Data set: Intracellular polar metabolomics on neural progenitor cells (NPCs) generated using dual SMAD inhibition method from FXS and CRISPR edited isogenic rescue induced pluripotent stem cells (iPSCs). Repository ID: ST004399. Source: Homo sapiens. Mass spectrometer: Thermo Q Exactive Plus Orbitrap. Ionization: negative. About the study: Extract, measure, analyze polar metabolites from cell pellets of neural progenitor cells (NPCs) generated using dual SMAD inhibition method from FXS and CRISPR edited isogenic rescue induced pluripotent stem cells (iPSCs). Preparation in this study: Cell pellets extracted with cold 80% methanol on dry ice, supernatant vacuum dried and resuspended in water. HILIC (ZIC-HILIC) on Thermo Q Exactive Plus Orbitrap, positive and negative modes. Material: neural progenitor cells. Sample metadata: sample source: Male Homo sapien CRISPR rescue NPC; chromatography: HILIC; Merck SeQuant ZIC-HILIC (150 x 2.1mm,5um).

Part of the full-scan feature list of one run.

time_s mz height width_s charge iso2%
508 148.051 1.2e6 11 - -
508 118.040 1.1e6 13 - -
508 91.029 1.1e6 13 - -
508 157.051 1.1e6 13 - -
508 122.035 1.0e6 13 - -
510 104.034 1.4e6 6 - -
510 261.073 9.3e5 9 1 4
511 306.077 9.9e7 13 1 4
512 272.089 2.0e6 11 1 2
512 129.038 1.1e6 13 - -
514 94.979 3.4e7 17 - -
514 95.979 1.8e6 13 - -
514 96.976 1.2e6 6 - -
515 104.034 3.7e6 6 1 -
517 117.018 2.7e6 28 - -
517 146.050 9.1e5 11 - -
518 74.023 5.0e6 11 1 -
518 152.001 2.4e6 13 - -
518 156.029 1.4e6 7 - -
518 96.976 1.1e6 4 - -
519 146.045 1.6e8 13 1 1
519 102.055 2.0e7 11 1 -
519 129.031 1.1e6 17 - -
519 78.958 9.9e5 4 - -
521 128.034 4.3e7 14 1 1
521 106.040 3.6e6 6 - -
521 112.039 1.2e6 10 - -
521 214.048 1.1e6 10 - -
524 174.040 1.4e8 14 1 1
524 130.050 1.0e7 14 1 -
524 114.018 3.4e6 10 1 -
524 104.034 2.4e6 4 - -
524 156.029 1.7e6 8 - -
524 129.031 1.2e6 10 - -
525 88.039 6.0e6 13 - -
527 96.968 1.0e7 13 - -
527 106.040 5.3e6 6 - -
527 145.051 1.2e6 7 - -
527 122.984 9.4e5 13 - -
528 78.958 7.0e6 13 - -
528 182.058 6.9e6 13 1 -
528 244.059 3.4e6 12 - -
528 115.002 2.4e6 14 - -
531 88.039 9.2e6 10 1 -
531 142.050 9.3e5 52 - -
532 132.029 6.4e7 11 1 -
532 161.045 1.2e7 14 - -
532 115.002 3.0e6 9 1 -
532 131.034 3.0e6 37 1 94
532 89.023 2.6e6 30 - -
532 135.049 2.3e6 34 - -
536 172.957 5.3e6 6 - -
536 129.031 1.1e6 7 - -
538 76.969 5.1e6 33 - -
539 154.946 2.2e6 11 - -
539 232.924 1.1e6 7 - -
544 106.040 6.6e6 24 1 3
544 107.035 4.9e6 11 1 -
544 109.039 2.0e6 14 1 -
544 132.056 2.0e6 21 1 -
544 145.051 1.8e6 21 1 -
544 112.039 1.8e6 27 1 -
544 175.024 1.7e6 11 1 -
544 426.023 1.4e6 12 1 14
544 83.024 1.3e6 13 - -
544 121.051 9.2e5 21 - -
545 147.029 1.0e7 13 1 -
546 129.018 3.8e6 16 1 -
546 87.007 2.6e6 26 - -
546 124.039 2.4e6 44 - -
546 113.023 2.1e6 16 - -
546 143.034 1.3e6 27 - -
546 302.534 1.2e6 11 2 -
547 606.075 2.3e7 9 1 5
548 246.968 3.7e6 7 1 4
548 168.990 3.4e6 9 1 12
548 78.958 2.2e6 11 - -
548 202.072 1.9e6 14 - -
548 85.028 1.3e6 60 - -
548 174.946 1.2e6 9 - -
548 75.007 1.1e6 46 - -
548 324.946 2.1e6 8 - -
548 613.140 1.4e6 9 1 6
549 172.957 3.7e6 7 - -
549 191.019 2.0e6 21 1 -
551 145.013 7.1e6 4 - -
552 101.023 1.1e7 6 - -
552 107.035 4.1e6 11 - -
554 94.979 1.9e7 7 - -
558 145.013 2.9e7 11 1 1
558 161.045 1.1e7 4 - -
558 125.023 3.5e6 9 - -
558 113.023 1.9e6 9 - -
559 78.958 3.7e6 4 - -
561 94.979 1.6e7 16 - -
562 217.989 9.7e5 7 - -
564 281.031 1.0e6 8 1 -
564 606.075 2.2e6 4 1 -
564 229.012 1.7e6 7 1 5
565 140.011 2.6e7 11 1 1
569 237.988 3.7e6 9 1 2
571 125.023 3.7e6 9 - -
571 113.023 2.3e6 9 - -
572 96.968 1.4e8 9 1 1
572 78.958 7.9e7 10 1 1
572 194.946 4.3e7 13 1 2
572 176.935 4.0e7 13 - -
572 106.040 1.4e7 6 1 2
572 109.039 3.9e6 6 - -
572 158.924 3.6e6 11 - -
572 145.051 3.2e6 6 - -
572 292.924 2.6e6 13 - -
572 148.051 1.4e6 6 - -
572 82.028 1.4e6 6 - -
572 92.024 1.4e6 6 - -
572 122.035 1.3e6 6 - -
572 136.050 1.3e6 6 - -
572 134.035 1.2e6 6 - -
572 108.019 1.1e6 6 - -
572 120.056 1.1e6 6 - -
572 71.012 1.1e6 16 - -
572 150.066 1.0e6 6 - -
572 90.008 9.8e5 6 - -
572 105.045 9.7e5 6 - -
572 414.846 4.1e6 11 1 2
572 334.880 1.7e6 29 - -
574 161.045 1.3e7 16 - -
574 117.018 2.0e6 13 - -
574 512.823 1.3e6 13 1 5
575 96.968 1.3e8 6 - -
575 125.023 4.1e6 6 - -
575 89.023 3.2e6 19 - -
575 85.028 1.1e6 7 - -
576 115.002 1.4e7 11 1 1
578 133.013 1.1e8 11 1 1
578 161.045 1.3e7 11 - -
578 101.023 2.1e6 11 - -
578 129.031 1.1e6 23 - -
579 131.034 3.3e6 51 - -
579 135.944 1.6e6 19 - -
581 96.968 8.2e7 9 - -
581 179.055 6.6e6 14 1 -
582 78.958 5.6e7 11 - -
582 168.990 1.4e6 13 - -
584 113.023 2.4e6 4 - -
584 460.053 1.9e6 14 1 12
584 480.982 1.5e6 10 1 3
585 445.053 2.2e6 10 1 3
586 134.046 4.2e7 66 - -
586 118.040 1.4e6 7 - -
586 133.051 1.1e6 17 - -
586 157.051 1.1e6 7 - -
586 91.029 1.0e6 4 - -
586 120.056 9.4e5 9 - -
588 117.018 1.9e6 20 - -
589 96.968 3.6e7 9 - -
589 78.958 2.1e7 7 - -
589 149.008 1.1e6 10 - -
591 236.902 2.2e6 27 - -
591 85.028 1.1e6 66 - -
591 254.913 3.3e6 27 - -
592 94.979 9.9e6 19 - -
592 113.023 2.4e6 10 - -
592 101.023 2.3e6 27 - -
592 314.880 1.7e6 26 - -
592 75.007 1.1e6 86 - -
594 135.029 4.1e6 16 1 -
595 134.046 4.1e7 7 - -
595 106.040 7.8e6 7 1 -
595 107.035 5.5e6 10 - -
595 132.056 2.2e6 11 - -
595 83.024 1.3e6 9 - -
595 91.029 1.1e6 9 - -
595 133.051 9.4e5 20 - -
595 121.051 9.1e5 19 - -
598 565.048 2.7e7 13 1 5
598 625.935 1.2e6 11 1 -
599 106.040 6.3e6 10 - -
599 505.989 2.3e7 13 1 3
599 263.475 3.2e6 13 2 -
601 527.958 1.0e7 12 1 15
601 124.039 2.9e6 87 - -
601 426.023 1.2e6 10 1 3
601 402.995 2.2e6 14 1 3
601 545.969 1.9e6 12 1 -
602 364.082 4.9e6 10 1 4
602 117.018 1.8e6 19 - -
606 132.029 3.0e6 7 1 19
606 179.019 1.0e6 13 - -
608 175.035 2.6e6 10 1 -
609 174.946 3.2e6 33 - -
611 113.023 2.5e6 6 - -
611 101.023 2.0e6 11 - -
613 106.040 5.0e6 4 - -
613 461.028 1.3e6 11 1 -
614 443.017 2.3e6 11 - -
615 303.084 2.1e7 11 1 2
615 161.045 1.1e7 6 - -
615 184.985 6.8e6 19 1 2
615 401.061 2.8e6 11 1 3
